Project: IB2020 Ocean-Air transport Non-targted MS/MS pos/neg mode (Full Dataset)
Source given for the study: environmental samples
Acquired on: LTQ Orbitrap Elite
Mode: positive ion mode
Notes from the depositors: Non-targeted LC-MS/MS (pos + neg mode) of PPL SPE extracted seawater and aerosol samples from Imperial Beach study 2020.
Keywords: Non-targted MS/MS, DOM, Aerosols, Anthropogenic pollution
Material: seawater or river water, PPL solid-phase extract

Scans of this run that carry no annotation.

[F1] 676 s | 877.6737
877.6696/100%
487.3546/1%
799.6282/1%

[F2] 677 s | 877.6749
877.6703/100%
487.3553/1%
595.4047/1%

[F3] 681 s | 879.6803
879.6761/100%
596.4100/1%
619.4276/1%

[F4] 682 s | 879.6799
878.6735/100%
879.6761/52%
878.8201/4%
878.8864/3%
879.8892/2%
879.8229/2%

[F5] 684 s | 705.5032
523.2989/100%
443.3330/78%
705.4972/67%
323.0857/51%
524.3025/25%
453.2178/21%
444.3366/19%
327.0776/16%
579.3589/11%
454.2195/9%

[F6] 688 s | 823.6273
823.6238/100%
623.4469/3%
624.4433/2%
307.0514/1%
428.8929/1%
196.0260/1%
165.0879/1%
174.1706/1%
154.9279/1%
423.5186/1%

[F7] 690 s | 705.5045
523.2986/100%
443.3328/75%
705.4966/65%
323.0855/51%
524.3019/24%
444.3364/19%
453.2173/12%
327.0771/11%
579.3578/7%
454.2202/6%

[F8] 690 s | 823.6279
823.6238/100%
323.0837/3%
623.4448/3%
367.1108/2%
411.1373/1%
279.0600/1%
518.3651/1%
595.4110/1%
474.3446/1%
443.3288/1%

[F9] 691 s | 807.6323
807.6281/100%
561.3949/10%
499.3573/2%
455.1628/2%
429.3153/1%
411.1358/1%
323.0846/1%
623.3448/1%
367.1108/1%
525.3707/1%

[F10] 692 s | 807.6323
807.6284/100%
561.3945/8%
323.0841/2%
499.3604/2%
455.1624/1%
367.1121/1%
623.3449/1%
535.2957/1%
411.1359/1%
443.3331/1%

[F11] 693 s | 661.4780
479.2726/100%
661.4713/39%
399.3065/33%
480.2759/19%
279.0595/8%
400.3102/6%

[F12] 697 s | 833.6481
833.6438/100%
551.3840/1%

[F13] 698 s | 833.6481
833.6442/100%
831.5680/1%
411.1370/1%

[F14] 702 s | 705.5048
523.2986/100%
443.3327/76%
705.4991/65%
323.0855/52%
524.3017/27%
444.3361/20%
324.0890/5%
381.2968/5%
453.2179/4%

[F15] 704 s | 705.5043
523.2988/100%
443.3329/75%
705.5003/62%
323.0856/52%
524.3022/32%
444.3362/26%
324.0889/7%
381.2961/5%

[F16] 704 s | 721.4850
721.4883/100%
469.2753/73%
473.3427/43%
493.2751/37%
367.1113/18%
470.2783/15%
474.3472/10%
494.2782/8%
285.2410/8%
411.3058/7%

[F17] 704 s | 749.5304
487.3586/100%
749.5272/71%
367.1114/65%
567.3243/55%
385.1767/22%
488.3614/19%
386.1803/19%
387.1757/12%
323.0854/10%
568.3271/10%

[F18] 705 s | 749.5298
487.3584/100%
367.1113/72%
749.5272/68%
567.3243/55%
385.1768/27%
386.1798/22%
488.3617/19%
568.3279/11%
387.1755/11%
323.0858/10%

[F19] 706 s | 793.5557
531.3839/100%
793.5522/70%
411.1367/47%
367.1113/31%
487.3586/30%
611.3495/30%
311.2932/19%
532.3870/12%
323.0854/9%
469.3476/9%

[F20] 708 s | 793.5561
531.3846/100%
793.5532/73%
411.1375/41%
367.1115/38%
611.3512/30%
487.3601/29%
311.2933/17%
532.3869/11%
469.3492/10%
312.2982/8%

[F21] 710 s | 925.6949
925.6907/100%
367.1110/4%
576.4120/4%
620.4327/4%
619.4377/3%
323.0838/3%
499.1881/3%
455.1650/3%
575.4062/3%
411.1368/3%

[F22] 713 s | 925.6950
925.6907/100%
620.4418/4%
367.1108/3%
576.4125/3%
323.0851/3%
411.1369/2%
499.1868/2%
532.3853/2%
664.4621/2%
455.1632/2%

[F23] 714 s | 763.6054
763.6021/100%
517.3684/20%
411.1366/5%
579.3229/3%
455.3326/2%
367.1098/2%
323.0837/1%
491.2692/1%
411.3065/1%
597.3287/1%

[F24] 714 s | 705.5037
523.2978/100%
443.3319/75%
705.5000/67%
323.0850/52%
524.3012/26%
444.3353/19%
381.2961/5%
324.0880/5%

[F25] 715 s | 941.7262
941.7234/100%
657.4530/26%
658.4564/8%
337.3096/5%
307.2613/3%
339.3260/2%
367.1108/2%
681.5861/1%
126.1463/1%
394.2155/1%

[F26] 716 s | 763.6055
763.6025/100%
517.3686/21%
411.1372/5%
579.3234/3%
455.3320/3%
367.1125/2%
323.0866/2%
518.3693/1%
597.3305/1%

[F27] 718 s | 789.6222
789.6181/100%
227.1990/1%
564.4573/1%
427.2196/1%
385.1761/1%
428.2261/1%
386.1775/1%
152.0247/1%

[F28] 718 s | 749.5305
487.3582/100%
367.1110/67%
749.5242/65%
567.3238/55%
488.3611/17%
323.0848/13%
443.3334/9%
568.3283/9%
425.3222/7%
311.2928/7%

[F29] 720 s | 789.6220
789.6181/100%
227.2001/1%

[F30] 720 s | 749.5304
487.3585/100%
367.1113/70%
749.5219/64%
567.3243/58%
488.3615/19%
323.0852/14%
443.3336/11%
568.3290/9%
425.3229/7%
549.3141/7%

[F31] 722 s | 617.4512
435.2462/100%
617.4492/26%
436.2496/24%
355.2802/18%
356.2833/4%

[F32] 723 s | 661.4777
479.2723/100%
661.4752/40%
399.3064/34%
480.2755/23%
279.0593/10%
400.3100/7%

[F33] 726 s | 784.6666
309.2773/100%
556.2214/26%
555.2180/16%
557.2192/4%

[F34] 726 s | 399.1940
399.3081/100%
399.1932/73%
399.2621/34%

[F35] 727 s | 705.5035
523.2979/100%
443.3322/84%
705.5016/70%
323.0850/55%
524.3015/24%
444.3356/19%
453.2167/10%
327.0773/6%
579.3593/6%
324.0879/5%

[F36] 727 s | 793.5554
531.3840/100%
793.5493/74%
367.1112/55%
487.3588/48%
411.1370/47%
611.3495/29%
323.0845/14%
311.2932/10%
469.3479/9%
593.3389/7%

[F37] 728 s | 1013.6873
1013.6786/100%
367.1108/76%
411.1367/57%
575.4094/55%
323.0851/46%
531.3842/45%
455.1625/41%
487.3595/35%
619.4354/31%
499.1884/26%

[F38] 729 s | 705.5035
523.2977/100%
443.3319/79%
705.5015/67%
323.0850/54%
524.3012/25%
444.3354/20%
453.2167/11%
324.0892/6%
579.3572/6%
381.2960/6%

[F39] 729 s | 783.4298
555.2178/100%
783.4242/47%
309.2771/33%
556.2204/11%
270.9845/9%
273.1789/9%
329.0257/5%

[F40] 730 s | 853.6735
853.6738/100%
569.3995/52%
570.4028/13%
337.3087/9%
605.4217/7%
307.2619/4%
367.1116/4%
323.0848/3%
543.3822/2%

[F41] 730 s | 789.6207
789.6180/100%
564.4549/1%
562.4437/1%
353.2599/1%
507.3604/1%

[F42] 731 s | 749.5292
487.3581/100%
367.1109/67%
749.5278/55%
567.3237/48%
323.0850/21%
443.3328/15%
488.3611/15%
311.2930/10%
425.3216/8%
568.3258/7%

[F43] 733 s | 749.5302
487.3581/100%
749.5281/73%
367.1111/71%
567.3238/52%
323.0850/20%
443.3328/16%
311.2932/14%
488.3612/14%
568.3299/7%
312.2971/6%

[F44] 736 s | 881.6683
881.6645/100%
576.4133/3%
455.1603/3%
323.0860/2%
532.3867/2%
411.1356/2%
575.4114/2%
367.1095/2%
456.1639/1%
620.4324/1%

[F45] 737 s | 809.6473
809.6469/100%
525.3732/82%
555.2185/26%
337.3087/22%
526.3773/21%
561.3942/19%
307.2616/15%
581.2328/15%
556.2203/9%
562.3961/8%

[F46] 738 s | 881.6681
881.6650/100%
455.1631/2%
576.4137/1%
323.0874/1%
411.1357/1%
575.4099/1%
367.1122/1%
443.3327/1%
531.3831/1%
488.3634/1%

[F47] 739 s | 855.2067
337.3080/100%
307.2615/77%
855.2036/59%
629.4138/54%
338.3105/27%
371.2182/25%
297.1804/14%
355.2222/13%
399.2482/12%
606.4164/11%

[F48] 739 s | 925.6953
925.6910/100%
487.3545/3%
323.0852/3%
725.5015/3%
367.1110/3%
443.3304/2%
575.4105/2%
531.3832/2%
499.1875/1%
619.4278/1%

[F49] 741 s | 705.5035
523.2983/100%
443.3324/74%
705.5026/72%
323.0854/52%
453.2171/29%
524.3019/21%
444.3357/17%
327.0764/16%
579.3570/16%
454.2205/6%

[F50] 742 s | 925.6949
925.6901/100%
367.1114/5%
725.5126/5%
575.4052/3%
499.1856/2%
323.0862/2%
726.5049/2%
619.4286/2%
455.1627/2%
818.8170/2%

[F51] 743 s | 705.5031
523.2983/100%
443.3326/84%
705.5034/72%
323.0853/56%
453.2173/26%
524.3018/21%
579.3571/18%
327.0768/17%
444.3355/17%
283.2625/7%

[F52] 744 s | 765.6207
481.3478/100%
517.3686/35%
482.3511/24%
411.1372/10%
518.3717/9%
455.3324/7%
579.3216/6%

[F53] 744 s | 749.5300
487.3587/100%
749.5289/77%
367.1115/58%
567.3245/51%
323.0854/21%
443.3327/17%
311.2935/11%
488.3628/10%
425.3210/6%
469.2763/6%

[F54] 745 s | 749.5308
487.3588/100%
749.5277/78%
367.1114/65%
567.3246/53%
323.0855/25%
443.3327/18%
311.2937/11%
488.3616/9%
549.3149/6%
425.3252/5%

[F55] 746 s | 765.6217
481.3478/100%
517.3685/58%
482.3524/17%
411.1376/13%
455.3332/9%
518.3734/9%
579.3226/8%
323.0851/6%
367.1095/6%
195.0019/5%

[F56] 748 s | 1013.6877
367.1113/100%
1013.6779/94%
411.1365/73%
531.3842/69%
323.0849/69%
575.4106/57%
487.3574/53%
455.1626/48%
619.4352/36%
499.1890/34%

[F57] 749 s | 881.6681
881.6650/100%
576.4160/4%
367.1127/4%
455.1618/4%
323.0856/4%
575.4122/3%
411.1371/3%
488.3589/2%
531.3792/2%
487.3586/2%

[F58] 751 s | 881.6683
881.6649/100%
576.4131/4%
411.1332/4%
323.0845/4%
455.1635/4%
575.4122/4%
367.1131/3%
532.3813/3%
531.3759/3%
604.2155/2%

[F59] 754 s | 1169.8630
1169.8578/100%
227.1993/26%
747.1757/3%
356.0081/2%
516.8827/2%
488.7572/2%
125.0113/2%
104.9589/2%
1086.9172/2%
50.0359/2%

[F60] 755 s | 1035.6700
1035.6624/100%
967.9014/2%
323.2600/2%
60.0717/2%
145.0562/2%
122.1624/1%
89.0589/1%
224.8559/1%
159.1634/1%

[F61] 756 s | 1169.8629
1169.8562/100%
227.1992/19%
228.2030/3%
972.9978/3%
78.0245/2%
136.1053/2%
181.2310/2%
198.9081/2%
566.2070/2%
662.3837/2%

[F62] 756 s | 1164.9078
309.2779/100%
337.3088/72%
310.2825/11%
622.4923/5%
964.5103/5%
472.5548/5%
449.2008/5%
204.0704/5%
238.2267/4%
63.9288/4%

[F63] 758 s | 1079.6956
1079.6880/100%
566.4005/2%
1034.5719/2%
899.7278/2%
65.9540/2%
56.8899/2%
124.9986/2%
536.9180/2%
196.0209/2%
535.0281/2%

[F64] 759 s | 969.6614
969.6533/100%
367.1107/91%
323.0850/57%
411.1369/51%
531.3849/49%
487.3577/42%
575.4097/40%
455.1623/32%
499.1886/31%
619.4346/29%

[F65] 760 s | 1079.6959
1079.6862/100%
793.5503/2%
115.9569/2%
169.9699/2%
291.9550/2%
1028.9442/2%
387.1063/2%
302.6987/2%
961.5401/2%
386.2024/1%

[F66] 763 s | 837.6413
837.6379/100%
532.3874/5%
411.1364/5%
531.3837/4%
367.1114/4%
323.0847/3%
488.3597/3%
576.4066/3%
412.1371/2%
487.3535/2%

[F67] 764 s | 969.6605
969.6528/100%
367.1109/97%
531.3842/64%
411.1369/63%
323.0846/62%
487.3583/53%
575.4084/45%
619.4363/41%
455.1629/40%
499.1879/30%

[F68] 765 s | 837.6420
837.6388/100%
836.0994/3%
613.4706/2%
411.1373/2%
532.3895/2%
531.3831/2%
614.3498/1%
367.1133/1%
412.1422/1%
283.8947/1%

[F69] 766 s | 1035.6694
1035.6619/100%
379.3571/2%
335.3279/2%
481.0487/1%
824.5872/1%
124.9990/1%
229.0344/1%
145.9692/1%
237.9424/1%
1028.1801/1%

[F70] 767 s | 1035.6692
1035.6620/100%
684.8612/2%
335.3268/2%
379.3554/1%
161.8718/1%
324.6973/1%
351.6741/1%
1012.9811/1%
311.2174/1%
227.1982/1%

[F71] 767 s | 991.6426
991.6347/100%
227.2004/7%
325.2720/4%
161.0575/1%
63.0551/1%
257.2254/1%
89.8916/1%
182.9839/1%
597.7331/1%
958.2102/1%

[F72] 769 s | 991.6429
991.6357/100%
227.1995/5%
325.2745/3%
124.9995/2%
246.7600/1%
225.8104/1%
160.1835/1%
89.0593/1%
372.0641/1%
945.6630/1%

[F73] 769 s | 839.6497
839.6464/100%
406.8636/1%

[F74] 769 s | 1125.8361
1125.8339/100%
227.1997/11%
905.0127/2%
256.2559/2%
454.7962/1%
694.6017/1%
575.9637/1%
784.7764/1%
794.9909/1%
340.0435/1%

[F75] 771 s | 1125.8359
1125.8317/100%
227.1997/8%
675.1010/1%
500.4041/1%
657.3558/1%
332.9626/1%
860.3063/1%
941.4449/1%
1101.3950/1%
566.2137/1%

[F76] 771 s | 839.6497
839.6473/100%
144.1011/1%

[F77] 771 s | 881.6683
881.6655/100%
367.1111/9%
323.0860/6%
455.1634/5%
411.1380/5%
531.3834/5%
575.4104/5%
532.3874/4%
487.3563/4%
576.4144/4%

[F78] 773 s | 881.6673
881.6656/100%
367.1109/8%
323.0847/8%
411.1371/6%
576.4118/6%
455.1639/6%
575.4144/5%
531.3851/5%
532.3914/4%
487.3606/4%

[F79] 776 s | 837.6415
837.6387/100%
532.3851/2%
367.1099/1%
531.3837/1%
323.0843/1%
411.1368/1%
576.4110/1%
488.3623/1%
575.4069/1%
709.8232/1%

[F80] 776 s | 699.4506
699.4470/100%
698.9861/3%

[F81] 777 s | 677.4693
677.4615/100%
429.3170/79%
323.0853/30%
537.3109/25%
367.2794/17%
509.2811/15%
467.2325/14%
491.2683/7%
435.2776/5%
430.3184/4%

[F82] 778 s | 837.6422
837.6377/100%
836.0853/5%
532.3905/2%
157.1000/1%
493.5757/1%
624.5974/1%
737.5072/1%
316.7085/1%
533.3929/1%
122.9576/1%

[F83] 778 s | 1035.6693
1035.6637/100%
896.5286/1%
459.4932/1%
667.8815/1%
326.7701/1%
541.6080/1%
799.9777/1%
328.1078/1%
81.9046/1%
198.1951/1%

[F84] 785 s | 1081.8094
1081.8076/100%
227.1992/11%
704.4985/2%
591.1143/1%
671.4376/1%
491.3765/1%
322.1286/1%
274.9095/1%
830.2205/1%
141.1120/1%

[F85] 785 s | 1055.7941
1055.7885/100%
367.1102/8%
575.4077/7%
455.1625/5%
531.3858/5%
411.1359/4%
323.0874/4%
487.3611/4%
497.3422/4%
619.4347/4%

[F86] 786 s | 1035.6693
1035.6630/100%
363.3353/2%
320.8074/1%
149.8262/1%
62.0515/1%
168.9812/1%
160.8593/1%
194.7889/1%
152.0268/1%
119.0517/1%

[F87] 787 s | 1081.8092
1081.8083/100%
227.2004/4%
434.1913/1%
221.9782/1%
960.6516/1%
717.9706/1%
291.9914/1%
234.7383/1%
254.3073/1%
123.1018/1%

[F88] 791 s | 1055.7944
1055.7880/100%
367.1118/27%
411.1357/20%
323.0857/16%
531.3839/16%
575.4064/13%
487.3580/11%
455.1629/11%
619.4385/9%
499.1891/8%

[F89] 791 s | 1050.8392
311.2929/100%
309.2775/87%

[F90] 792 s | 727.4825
727.4794/100%
727.5862/3%
727.9243/2%

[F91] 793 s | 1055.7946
1055.7889/100%
367.1112/10%
411.1384/9%
531.3831/8%
575.4113/8%
455.1619/7%
323.0858/6%
487.3584/5%
499.1862/5%
619.4320/4%

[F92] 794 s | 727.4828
727.4794/100%

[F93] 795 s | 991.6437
991.6367/100%
271.8337/1%
185.0275/1%
866.2097/1%
335.3261/1%
703.5551/1%
74.8914/1%
164.8011/1%
134.8337/1%
706.5271/1%

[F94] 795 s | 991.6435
991.6357/100%
133.0854/2%
124.9993/2%
119.0248/1%
234.9478/1%
416.1523/1%
219.1333/1%
564.8101/1%
78.0365/1%
101.0073/1%

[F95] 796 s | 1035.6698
1035.6626/100%
759.6046/2%
164.8304/1%
948.6696/1%
531.7561/1%
866.3000/1%
896.5425/1%
265.9716/1%
126.9574/1%
73.9527/1%

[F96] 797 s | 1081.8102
1081.8116/100%
227.1996/10%
1015.1654/2%
932.4022/1%
535.3523/1%
948.5618/1%
163.1738/1%
469.4382/1%
365.2556/1%
248.2484/1%

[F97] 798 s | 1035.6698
1035.6635/100%
357.8519/1%
194.8836/1%
690.8088/1%
576.0339/1%
526.3663/1%
961.1809/1%
605.2750/1%
189.0197/1%
199.9767/1%

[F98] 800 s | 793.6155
793.6121/100%
532.3873/3%
488.3603/3%
367.1116/2%
487.3577/2%
792.0500/2%
323.0848/1%
531.3758/1%
411.1347/1%
368.1131/1%

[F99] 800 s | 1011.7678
1011.7620/100%
367.1112/17%
531.3842/13%
411.1367/10%
487.3571/10%
575.4113/10%
323.0852/9%
455.1622/8%
453.3164/7%
619.4349/5%

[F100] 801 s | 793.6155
793.6122/100%
367.1104/1%
487.3559/1%
532.3907/1%
531.3840/1%
488.3645/1%
323.0850/1%
411.1375/1%
443.3300/1%
593.4314/1%
